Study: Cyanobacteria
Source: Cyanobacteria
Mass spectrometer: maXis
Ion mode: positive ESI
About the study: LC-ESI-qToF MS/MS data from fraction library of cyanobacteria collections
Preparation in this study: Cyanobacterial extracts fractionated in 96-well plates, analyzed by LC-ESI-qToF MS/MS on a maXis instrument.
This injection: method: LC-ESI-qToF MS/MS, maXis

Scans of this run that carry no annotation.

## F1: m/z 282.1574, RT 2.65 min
223.0941 100
264.1366 96
264.1656 81
139.0395 77
224.1415 67
139.1169 59
140.1018 59
237.1131 58
239.0935 57
238.0865 52
197.0847 51
168.0799 50
236.1426 50
240.1322 50
149.1370 50
222.0121 50
193.0936 48
255.0847 48
236.1037 47
263.1287 47
141.0879 45
196.0796 44

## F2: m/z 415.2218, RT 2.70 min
219.1012 100
415.2176 13
166.0846 11
142.9372 11
237.1078 11
249.1214 11
339.1116 11
160.9359 11
176.9982 10
335.1738 10
211.0125 10
311.7983 10
181.0923 10
220.0959 10
259.0338 10
330.1592 10
197.1259 9
220.0721 9
301.0069 9
387.1714 9
200.0387 9
239.1316 9

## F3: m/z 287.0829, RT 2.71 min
209.1153 100
285.0962 76
285.1693 38
285.2823 23
207.0976 22
250.1051 22
116.1064 21
163.1416 19
151.0715 18
178.0717 16
210.1127 16
247.1721 15
181.0735 13
118.9693 13
208.0922 13
188.0788 13
212.1583 13
225.0551 12
189.0486 12
189.0743 12
145.0379 12
235.0940 12

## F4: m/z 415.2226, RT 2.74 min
219.0992 100
220.1003 22
237.1100 20
413.2501 10
315.0982 9
253.1123 9
134.1178 8
220.9315 8
271.0945 8
272.1798 8
370.1693 8
193.0826 8
413.1506 8
185.0219 8
188.0869 8
413.3123 8
206.9744 8
229.1924 8
415.2254 8
165.1321 7
249.1494 7
296.0775 7

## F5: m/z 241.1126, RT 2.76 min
205.1254 100
223.1354 74
239.1208 51
133.1048 48
151.0764 46
162.9717 45
179.1059 42
239.0877 41
163.1094 38
139.0801 34
167.0680 34
123.0506 31
181.0960 31
193.0938 30
149.0986 29
203.1457 28
159.0311 27
191.0397 26
198.9919 26
218.0932 26
179.0074 25
194.1568 25

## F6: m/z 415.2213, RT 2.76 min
219.1000 100
220.1032 15
413.2654 12
282.1087 9
299.1562 8
388.1270 7
204.9360 7
223.1372 7
238.1117 7
258.0421 7
321.1198 7
197.0895 7
369.2095 7
151.0724 7
175.0818 7
151.1164 6
176.0915 6
197.1314 6
199.0803 6
102.0440 6
191.0782 6
145.1026 6

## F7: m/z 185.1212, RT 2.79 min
141.9602 100
97.9680 90
113.9648 73
161.0939 65
97.0659 49
137.0294 48
142.0702 40
143.0226 40
167.0344 40
122.1056 39
99.0635 38
155.0718 38
158.8127 38
127.0734 37
133.1016 37
145.0425 37
152.0470 37
183.0786 37
126.9607 37
135.0478 37
167.0524 37
123.1167 36

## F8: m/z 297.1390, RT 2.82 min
219.0993 100
220.1069 19
251.1989 16
295.1551 15
295.1026 12
249.1177 11
267.0834 11
162.9713 10
192.1133 10
252.2161 10
277.1348 10
233.0846 10
134.0484 10
156.0468 9
189.1249 9
213.0281 9
257.2442 9
233.0634 9
101.0034 9
243.1347 9
263.7419 9
264.2268 9

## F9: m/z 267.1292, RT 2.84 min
249.1471 100
265.1422 99
193.0855 92
161.0968 56
189.0756 54
178.0660 51
151.0696 50
247.1440 50
137.0642 49
250.1656 49
228.1031 44
181.1293 43
194.0943 43
123.0813 43
226.1064 42
195.0891 41
191.0778 41
97.9971 40
153.0912 40
221.1530 40
143.0558 39
143.0392 38

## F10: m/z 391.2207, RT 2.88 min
389.1910 100
389.1537 64
203.1114 34
189.0566 34
333.1404 34
389.2440 33
150.0323 29
193.0963 28
373.1945 28
333.2042 27
194.1538 27
197.0970 25
137.0643 25
369.7023 25
211.1538 25
120.0946 24
260.9516 24
315.2029 24
344.1486 24
219.0636 24
105.0684 23
231.1511 23

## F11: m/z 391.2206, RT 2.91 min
389.2516 100
389.1956 28
149.0221 22
195.1057 18
360.1914 16
277.1714 15
375.1979 15
221.1198 13
268.1445 12
375.1604 12
359.1774 11
373.1893 11
376.2278 11
193.1248 10
329.1743 10
207.1202 9
335.1031 9
196.0889 8
115.0398 8
164.0778 8
167.0163 8
286.1424 8

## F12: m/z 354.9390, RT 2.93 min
352.9272 100
339.9013 30
341.9023 28
337.9074 23
353.1646 22
273.1681 21
317.2194 20
353.2313 20
201.0834 16
272.0841 15
275.1577 15
277.1611 14
319.2322 14
190.1247 14
216.1024 14
273.9644 14
289.2336 14
274.1521 13
311.2005 13
155.0889 13
149.0638 13
173.0994 13

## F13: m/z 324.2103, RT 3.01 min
281.1268 100
227.1428 91
133.1081 88
93.0587 85
314.1946 85
200.0975 82
109.0950 80
277.1449 80
110.1197 78
155.0864 78
283.1083 78
321.2088 77
322.1826 77
249.2560 75
269.1521 75
272.1698 75
309.2281 75
154.0729 74
249.1071 74
108.0836 72
112.0227 71
121.0264 71

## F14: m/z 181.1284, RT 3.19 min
163.1108 100
135.1191 81
145.1066 40
139.0753 38
107.0884 31
95.0886 30
97.0659 27
125.0613 22
141.9593 22
97.9658 21
163.9455 20
107.0003 20
168.0490 20
131.0482 19
137.0178 19
163.0526 19
101.0060 19
119.0813 19
120.0959 19
113.9618 18
164.1148 18
108.1454 18

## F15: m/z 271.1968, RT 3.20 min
255.1801 100
269.0889 64
145.1001 56
109.0623 54
143.0934 53
193.1075 52
161.0595 51
123.0770 49
213.1765 49
269.2214 49
189.1257 48
255.0562 47
157.1006 46
193.0833 46
147.1118 43
183.1432 43
229.2162 43
151.1505 42
155.0323 42
211.9815 42
135.0825 41
136.9712 40

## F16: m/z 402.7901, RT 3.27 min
401.2151 100
393.7737 40
377.7595 37
100.1118 26
378.2630 25
146.1171 24
337.2129 21
394.2660 21
327.2667 20
394.7790 20
235.1815 19
192.1028 15
364.2715 14
343.2229 13
237.1021 12
378.7590 12
355.2539 12
157.0706 11
132.0796 11
175.1117 11
400.9171 11
101.1175 11

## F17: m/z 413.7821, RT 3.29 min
281.1166 100
353.1824 92
313.2042 90
325.1888 90
397.2155 89
298.2581 87
193.1099 85
197.1003 85
209.0226 85
208.1418 82
239.1003 82
310.1638 82
337.1793 80
213.1617 79
390.6700 79
154.0851 77
189.1331 77
298.1070 75
326.1905 75
341.1397 75
379.1679 75
163.1057 74

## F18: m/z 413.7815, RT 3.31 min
398.2313 100
100.1113 94
203.1029 94
412.2057 94
363.2038 73
201.0779 71
397.2063 69
411.2646 69
357.1568 68
396.2169 68
337.2107 67
411.1982 63
225.1098 62
329.6780 62
144.1053 59
203.1420 58
348.1571 57
407.2555 57
237.1112 56
321.2583 55
377.0096 55
409.7985 55

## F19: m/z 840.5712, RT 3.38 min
714.4455 100
653.4164 89
475.2362 71
506.0681 60
713.4362 56
132.9888 53
411.1109 53
100.1158 52
505.0616 51
333.1316 49
669.7207 49
381.2048 48
383.2289 48
521.2873 48
837.4794 48
269.1065 48
740.3345 48
486.2126 47
211.1075 46
455.2134 46
176.1124 45
323.1260 45

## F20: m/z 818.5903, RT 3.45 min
482.3585 100
355.2585 53
483.3646 29
337.2522 21
327.2663 19
356.2633 14
100.1129 12
468.3391 11
338.2565 8
484.3636 6
328.2694 6
323.2318 5
469.3436 5
369.2745 5
454.3620 4

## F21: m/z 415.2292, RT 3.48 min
413.1960 100
377.2375 98
359.1584 96
315.1785 74
360.1568 62
209.1555 61
315.1653 58
413.2625 51
143.0918 47
396.1835 47
104.0697 46
229.1442 45
326.0224 42
340.1748 42
412.1964 42
173.1393 42
163.1188 41
280.1407 41
155.0869 40
344.1196 40
109.1034 39
199.0719 39

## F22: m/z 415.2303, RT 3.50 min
359.1552 100
315.1694 67
161.0998 50
413.2675 41
159.0811 40
339.1902 33
413.1921 33
209.1603 31
360.1597 29
105.0725 26
193.1378 25
317.2099 25
365.2291 25
145.1010 24
357.1919 23
387.1474 23
223.1370 23
236.1008 23
291.2330 23
123.0439 22
144.1001 22
340.1891 22

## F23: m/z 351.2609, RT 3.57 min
289.1772 100
349.1895 92
333.2012 72
336.2171 67
230.9604 62
261.1818 61
279.2005 58
263.2027 57
287.1611 56
293.1392 52
219.1370 49
167.0548 48
205.1236 48
309.0671 48
290.1473 47
314.1028 47
335.2230 47
151.1186 46
168.0772 46
125.0357 44
155.0876 44
248.9043 44

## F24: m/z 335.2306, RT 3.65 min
333.2051 100
273.1871 50
255.1737 46
149.0977 42
317.2134 34
125.0962 31
126.0723 26
169.0808 24
150.1007 24
171.1175 24
139.0714 23
189.1273 22
331.1917 22
183.1190 20
319.2193 20
215.1398 19
136.0878 17
145.1073 17
172.0910 17
333.1478 17
109.0680 16
209.0258 16

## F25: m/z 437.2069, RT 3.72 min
357.2135 100
435.2805 93
426.2000 88
372.9765 85
243.1133 81
217.0836 73
351.2117 73
420.2493 73
281.2104 72
225.0457 69
316.1550 69
416.2296 69
225.1356 67
263.9911 67
363.2078 67
381.1817 67
343.2195 65
339.2505 64
223.1252 63
250.1239 63
350.8837 63
435.2363 63

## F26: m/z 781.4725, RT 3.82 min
437.1926 100
438.1989 41
367.2461 33
266.1892 16
459.2339 16
350.2395 15
454.1641 14
226.9423 14
453.2084 12
698.8419 12
356.1467 12
393.2416 12
406.2526 12
446.8779 11
637.7847 11
365.2523 11
453.1678 11
307.1784 10
368.2705 10
455.1842 10
229.1263 10
329.1983 10

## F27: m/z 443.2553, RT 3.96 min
323.1966 100
283.2061 29
324.1980 26
383.2185 26
441.2085 19
284.2053 17
265.1927 16
149.0932 16
441.2986 15
425.2269 14
341.2281 13
401.2326 13
171.1137 12
131.0835 12
197.0921 12
228.2565 12
384.2345 12
185.1003 12
199.1727 12
170.1132 11
155.0891 11
190.1030 11

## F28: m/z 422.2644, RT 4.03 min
306.1325 100
307.1305 15
166.0837 12
221.0993 11
222.1099 8
164.0705 8
404.2486 7
135.0804 7
205.1356 6
220.1017 6
419.2205 6
111.0803 6
337.0523 6
355.1759 6
354.2011 5
260.1205 5
405.2155 5
202.1292 5
350.1913 5
365.2069 5
250.1085 5
316.2368 5

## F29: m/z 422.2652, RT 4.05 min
306.1312 100
307.1339 19
166.0844 12
276.1229 7
222.1072 6
404.2445 6
221.1021 5

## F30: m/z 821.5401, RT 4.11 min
422.2505 100
306.1295 75
423.2573 23
404.2400 18
307.1347 16
260.1230 11
420.2359 11
421.2566 10
403.2704 9
700.5718 8
426.2512 8
389.3422 7
239.1034 7
325.2427 7
364.1704 7
374.3103 7
439.2648 7
230.1357 7
424.0173 7
624.8671 7
678.1331 7
233.0178 7

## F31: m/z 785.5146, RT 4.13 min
404.2393 100
405.2388 24
406.2489 23
166.0807 13
422.2419 10
783.4368 9
167.0910 8
178.0477 8
191.1908 8
156.1042 8
490.2789 8
227.0679 7
437.1811 7
405.1227 7
446.2721 7
249.0426 7
334.1617 6
408.2681 6
420.2307 6
381.2632 6
386.2750 6
275.9243 6

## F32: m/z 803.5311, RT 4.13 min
404.2390 100
306.1305 41
422.2509 39
405.2425 33
406.2538 24
307.1372 13
421.2384 9
403.2882 9
423.2549 9
420.2117 8
593.0629 8
373.3107 8
233.0667 7
723.6547 7
530.0657 7
475.2706 7
235.1396 6
387.0887 6
407.2693 6
210.0510 6
226.9570 6
259.1680 6

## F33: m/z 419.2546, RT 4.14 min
306.1316 100
166.0851 10
307.1360 7
222.1116 7
221.1036 4

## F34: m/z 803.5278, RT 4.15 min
404.2424 100
422.2519 31
405.2446 18
406.2570 15
306.1328 11
423.2584 6
166.0791 6
307.1274 5
222.1071 4
401.2288 4
403.2469 4
420.2365 4

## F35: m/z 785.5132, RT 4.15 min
404.2402 100
405.2455 19
406.2537 15
337.1728 11
306.1309 9
437.1932 9
222.1075 8
598.7952 7
422.2469 7
468.2355 7
704.0911 6
179.1515 6
604.4311 6
133.9845 6
405.1879 6
421.1888 6
403.2160 6
360.2627 5
699.3376 5
167.0904 5
225.1540 5
416.1981 5

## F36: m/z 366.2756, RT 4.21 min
295.1873 100
351.2450 45
226.1553 45
289.1762 38
183.1003 32
236.1364 29
267.1555 26
113.0143 25
123.0771 25
181.0521 25
288.1418 25
183.1456 24
111.1179 24
225.1178 23
277.1387 23
253.2169 22
364.3138 22
191.1470 22
363.2703 22
255.1637 21
295.1302 21
97.1032 21

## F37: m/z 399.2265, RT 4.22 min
339.1927 100
340.1993 35
366.2655 24
357.2050 21
382.2555 18
142.0904 17
179.1167 12
347.2008 12
134.1018 12
321.2414 11
353.0787 11
319.2297 11
191.1059 11
163.1239 10
169.1057 10
175.0615 9
185.1385 9
144.1077 9
245.0282 9
351.2792 9
187.1389 9
135.1382 9

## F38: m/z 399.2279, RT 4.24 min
339.1927 100
340.1954 18
341.2052 11
275.1982 10
357.2039 10
204.1083 10
142.0838 9
267.1605 9
397.1956 9
263.1636 9
246.1631 8
197.1316 8
172.1253 8
278.3059 8
142.1867 8
295.1339 8
382.2463 8
300.9829 8
114.0543 7
294.9869 7
319.2298 7
366.2669 7

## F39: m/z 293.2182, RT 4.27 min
160.1321 100
249.1926 43
277.1770 43
291.1951 30
203.1796 30
48.9043 27
273.2168 27
213.1707 27
115.0570 26
119.0937 26
181.0065 25
216.9928 25
149.1370 25
102.0922 25
291.1339 25
249.1400 24
137.0970 23
140.1061 23
179.0472 22
231.1724 22
145.0642 22
133.1073 22

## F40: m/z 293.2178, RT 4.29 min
160.1334 100
273.2193 60
182.8042 53
253.1060 49
250.1522 44
264.1334 41
210.1375 40
163.1187 38
143.0846 37
95.0498 36
152.0691 36
205.1267 35
275.2059 35
157.1000 34
176.1072 34
201.1204 34
254.2086 34
277.1749 34
235.2037 33
273.1808 32
195.1309 31
137.0970 31

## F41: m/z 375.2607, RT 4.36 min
373.2341 100
331.3350 70
142.0467 62
191.1030 62
220.9435 62
155.0918 61
367.2448 61
373.2739 60
299.2269 59
237.8351 58
173.1315 57
295.1712 57
247.1408 55
217.1072 54
95.0868 53
137.0924 53
316.1942 53
373.1787 53
193.0827 51
333.2680 51
227.0652 49
235.0971 49

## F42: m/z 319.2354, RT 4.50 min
317.2087 100
97.0994 34
317.0865 30
309.1694 30
299.2061 27
163.1469 26
107.0478 26
175.0267 26
271.0589 25
183.0143 25
299.1633 25
251.1731 24
119.0861 24
181.1701 24
211.1398 24
163.0757 23
253.0779 23
303.2307 23
123.0750 23
240.9783 23
135.1244 22
200.1289 22

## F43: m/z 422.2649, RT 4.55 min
250.1044 100
164.0676 50
283.1068 46
166.0836 42
251.1137 28
228.1210 21
144.1005 15
229.1203 14
193.0681 12
420.2495 11
149.1031 10
234.1097 10
222.1132 9
123.0418 9
307.1575 9
235.0910 9
381.0382 9
342.2259 9
204.0655 9
194.0777 8
218.9549 8
351.1299 8

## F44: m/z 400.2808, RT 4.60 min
254.1380 100
366.2637 70
144.1010 29
367.2670 28
255.1408 23
180.1018 15
142.0861 14
226.1087 13
382.2643 11
292.2275 9
167.1421 9
228.1251 8
348.2598 6
121.0965 5
193.1598 5
138.0917 5
181.1033 4
223.1832 4

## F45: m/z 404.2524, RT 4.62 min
255.1420 100
254.1346 70
367.2654 61
256.1428 39
180.1078 35
401.2257 33
166.0797 33
402.2201 33
368.2671 31
321.2176 30
222.1186 26
129.9890 26
401.2624 26
349.2547 25
383.7568 25
164.0778 24
211.1722 23
160.1265 23
168.1443 22
392.2210 22
292.6808 22
384.3105 21

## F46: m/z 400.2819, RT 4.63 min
254.1385 100
366.2643 96
142.0856 41
180.1019 28
367.2644 23
255.1429 19
144.1020 19
226.1063 15
167.1432 14
292.2264 13
348.2569 10
152.1051 9
368.2657 8
198.1108 7
152.0652 7
154.0824 6
228.1285 5
256.1442 5
321.2534 5
181.1011 5
227.1075 5
170.1131 5

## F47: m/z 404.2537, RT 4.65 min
255.1402 100
367.2653 97
254.1363 67
368.2665 51
166.0839 45
402.2347 38
259.1229 25
359.1747 25
349.2588 24
256.1382 22
222.1079 21
362.0724 20
180.1018 20
335.0857 19
340.1998 19
178.1723 18
182.1062 18
226.1045 18
343.0052 18
401.2261 18
168.1454 17
276.1653 17

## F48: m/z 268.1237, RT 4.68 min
251.2009 100
252.2024 34
205.1940 20
233.1950 19
137.1273 17
191.1799 16
135.1165 14
166.0819 14
109.1013 13
195.1348 12
223.2057 11
215.1776 9
133.1059 9
131.0893 9
142.0916 9
161.1362 9
237.1175 9
167.1423 8
181.1554 8
105.0787 8
95.0808 8
266.2067 8

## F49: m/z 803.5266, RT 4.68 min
404.2395 100
405.2469 37
222.1090 22
250.1007 19
251.1116 16
406.2408 15
419.3118 15
423.2245 14
637.3623 12
165.0784 11
166.0883 11
323.2049 11
266.1450 11
205.1239 11
339.0820 10
404.0424 10
451.2827 10
592.0095 10
136.1204 9
292.1981 9
395.0673 9
640.2938 9

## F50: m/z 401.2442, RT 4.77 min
254.1355 100
160.0259 96
335.0640 88
311.0394 87
319.1580 84
176.1573 80
293.2462 80
367.2645 77
381.2435 77
379.2224 72
262.1549 71
274.1854 71
134.0578 70
283.2657 70
361.1570 68
295.9232 65
211.1740 64
181.1054 62
143.0940 61
268.0924 61
331.1318 61
323.2118 59

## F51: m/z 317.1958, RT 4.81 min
315.2232 100
281.2112 54
203.0096 17
188.1334 16
239.2115 16
179.9616 15
186.1440 15
275.1122 15
138.0257 14
91.0603 14
280.2007 14
301.2243 14
314.1845 13
177.0696 13
279.1959 13
138.1029 13
181.9902 13
207.1692 13
239.2392 13
198.1999 12
315.1643 12
163.1467 12

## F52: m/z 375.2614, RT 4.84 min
373.2155 100
295.2168 88
187.1524 76
346.2357 76
282.1755 68
297.1295 62
291.1824 60
373.3187 60
105.0706 58
299.2233 56
292.1996 55
161.1303 52
243.1011 52
177.1623 51
281.1910 51
91.0527 49
164.1112 49
353.1906 49
236.0925 48
317.2031 47
335.2939 47
176.9320 45

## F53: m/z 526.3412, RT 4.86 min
237.1330 100
383.2277 95
224.1398 93
322.9905 93
397.1938 93
195.0532 90
154.1098 88
288.0034 88
509.3634 88
496.2441 86
241.1508 84
325.1859 83
326.9210 83
401.7266 83
390.2428 81
447.1668 81
280.7971 79
145.1050 78
157.0877 78
223.1402 78
242.1250 78
374.2726 78

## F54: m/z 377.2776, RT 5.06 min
375.2490 100
220.9106 54
257.2306 50
321.1869 46
131.0003 44
161.1022 44
297.0741 44
301.2100 44
358.2554 44
162.9711 42
355.2494 42
218.0694 40
284.8246 40
315.1897 40
204.9727 39
333.2710 38
217.1156 37
322.0967 37
265.1946 37
213.1792 36
220.9668 36
290.2287 36

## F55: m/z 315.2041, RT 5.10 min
143.0857 100
149.0980 78
215.1444 60
313.1971 59
313.2274 52
197.1228 47
107.0866 46
208.1780 45
282.1684 45
173.1076 43
253.2324 43
313.1270 43
177.1594 42
238.2429 42
191.1825 40
251.1974 39
119.0451 39
137.1318 38
121.0986 37
225.1980 37
266.9048 37
145.8967 35

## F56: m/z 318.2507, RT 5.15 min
316.1992 100
315.1946 23
141.0772 19
294.0716 19
139.0771 18
199.1139 17
257.1895 17
297.0985 17
152.9610 16
235.8785 16
276.1294 16
183.1164 15
107.0847 14
117.0690 14
135.0803 14
180.9771 14
189.1361 14
261.9877 14
210.0424 14
300.2617 14
301.2184 14
306.1332 14

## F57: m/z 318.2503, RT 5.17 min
316.2009 100
316.2275 44
277.7847 33
275.7690 29
316.3401 28
209.1370 28
253.1882 28
315.1935 28
281.2037 26
145.1600 25
237.0409 25
120.1046 25
173.0947 25
222.9766 25
180.0976 24
299.2076 24
106.0844 24
131.0869 24
205.1199 23
275.2209 23
298.2654 23
277.8808 23

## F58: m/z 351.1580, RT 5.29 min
315.1721 100
303.2037 16
316.1696 16
349.2726 15
329.1361 14
313.0950 13
161.1324 12
331.2613 11
233.1574 11
349.1866 11
237.1293 11
262.9153 11
331.1748 11
347.2441 11
195.1055 10
291.1873 10
143.0843 10
245.2392 10
256.1275 10
308.7312 10
245.2174 10
146.9413 10

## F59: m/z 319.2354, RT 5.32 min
149.0996 100
317.1806 79
317.1122 76
199.1276 59
301.2104 59
253.2354 53
261.1576 51
261.1989 50
263.2381 50
287.2066 50
135.1147 49
251.2007 48
197.0724 47
289.1552 47
305.1658 46
180.9768 45
281.1299 45
139.0769 42
241.0916 42
288.1581 42
174.1404 41
212.9120 41

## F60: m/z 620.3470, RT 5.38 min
293.2111 100
301.1662 35
373.2144 28
353.1434 27
481.2856 27
315.1638 26
373.1299 26
154.0503 25
276.1622 25
294.2029 25
351.1489 24
352.1435 24
521.2761 24
225.1354 23
357.1650 23
302.1829 22
441.2429 22
605.6917 22
313.1715 22
339.2246 21
389.2286 21
577.3116 21

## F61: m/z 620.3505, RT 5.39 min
355.1589 100
293.2104 42
288.1600 37
353.1463 31
352.1544 29
134.0976 29
158.9658 28
349.2460 20
266.1227 18
351.1448 18
356.1662 18
331.1865 18
360.1941 18
498.2151 18
458.2410 16
499.2305 16
598.1759 15
156.0819 15
318.2563 15
265.1252 15
406.6541 14
420.8206 14

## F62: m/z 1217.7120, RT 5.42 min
620.3303 100
621.3326 36
622.3372 11

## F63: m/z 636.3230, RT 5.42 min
633.3095 100
191.1030 46
322.1402 46
279.1959 44
633.0858 41
272.2260 39
203.1429 36
301.1794 36
299.0289 34
327.1765 34
377.2106 34
613.9510 34
295.1507 33
391.2334 33
177.0882 32
293.1956 32
634.3664 32
209.0404 32
443.0507 32
429.1378 31
541.0742 31
595.3573 31
